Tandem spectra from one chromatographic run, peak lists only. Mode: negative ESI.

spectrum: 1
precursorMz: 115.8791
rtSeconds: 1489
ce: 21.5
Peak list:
- 115.8803=6.4
- 99.9243=100.0
- 70.6742=9.2
$$$$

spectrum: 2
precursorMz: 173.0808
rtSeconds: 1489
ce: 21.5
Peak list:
- 173.0812=100.0
- 129.8782=10.5
- 129.0911=7.7
- 116.9273=8.1
- 111.0801=52.9
- 71.0447=11.5
- 71.0415=18.4
- 71.0359=11.4
- 66.0499=7.5
- 59.0121=13.4
$$$$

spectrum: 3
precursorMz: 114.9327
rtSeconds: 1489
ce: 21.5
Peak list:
- 114.9327=100.0
- 99.9243=56.2
- 98.0951=1.5
- 97.9296=8.8
- 68.9943=26.9
- 62.0856=1.4
$$$$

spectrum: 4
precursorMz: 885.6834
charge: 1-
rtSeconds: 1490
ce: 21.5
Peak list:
- 635.3408=100.0
- 443.8287=93.4
- 210.1270=91.0
- 101.9968=86.0
$$$$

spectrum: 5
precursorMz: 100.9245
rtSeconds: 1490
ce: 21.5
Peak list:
- 100.9245=100.0
- 83.9291=2.0
$$$$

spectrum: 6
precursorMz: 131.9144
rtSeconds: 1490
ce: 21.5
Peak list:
- 115.9193=100.0
- 100.9321=3.5
- 99.9243=10.7
- 70.4907=7.4
- 51.2217=1.0
$$$$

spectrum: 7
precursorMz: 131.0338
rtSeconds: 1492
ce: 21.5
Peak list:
- 131.0336=11.1
- 119.0464=7.9
- 113.9248=100.0
- 99.9244=38.6
- 91.8971=6.8
- 87.0436=34.7
- 85.0642=8.6
$$$$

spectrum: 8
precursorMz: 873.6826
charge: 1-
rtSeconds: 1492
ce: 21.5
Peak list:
- 686.4572=33.7
- 536.8472=32.1
- 512.9240=32.8
- 247.1390=27.8
- 229.2012=24.7
- 179.1757=36.9
- 131.1560=25.6
- 71.0454=54.4
- 71.0420=100.0
- 71.0368=44.8
$$$$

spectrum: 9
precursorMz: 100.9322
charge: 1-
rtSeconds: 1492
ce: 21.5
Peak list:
- 100.9321=100.0
- 69.9231=6.2
$$$$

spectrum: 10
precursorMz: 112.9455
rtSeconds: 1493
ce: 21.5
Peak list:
- 70.3847=1.4
- 68.9942=100.0
- 59.0487=1.4
$$$$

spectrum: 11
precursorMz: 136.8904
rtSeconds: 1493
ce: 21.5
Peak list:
- 136.8905=100.0
- 93.0443=8.4
- 93.0334=13.1
- 71.0432=6.0
- 71.0392=7.7
$$$$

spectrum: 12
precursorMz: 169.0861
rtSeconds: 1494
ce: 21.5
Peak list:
- 169.0860=30.6
- 125.0959=100.0
- 125.0591=6.1
- 122.9999=4.6
- 97.0648=5.3
- 71.0487=6.6
- 65.0368=4.3
$$$$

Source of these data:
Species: Solanum lycopersicum
Mass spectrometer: Thermo Q Exactive Plus Orbitrap
Preparation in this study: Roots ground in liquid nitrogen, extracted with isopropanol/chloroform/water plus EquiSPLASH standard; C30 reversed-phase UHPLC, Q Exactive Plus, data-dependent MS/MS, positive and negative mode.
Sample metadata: material: roots; strain: Moneymaker; extract: isopropanol/chloroform/methanol lipid extraction; method: C30 reversed phase, negative mode; treatment: control (no waterlogging)
Project: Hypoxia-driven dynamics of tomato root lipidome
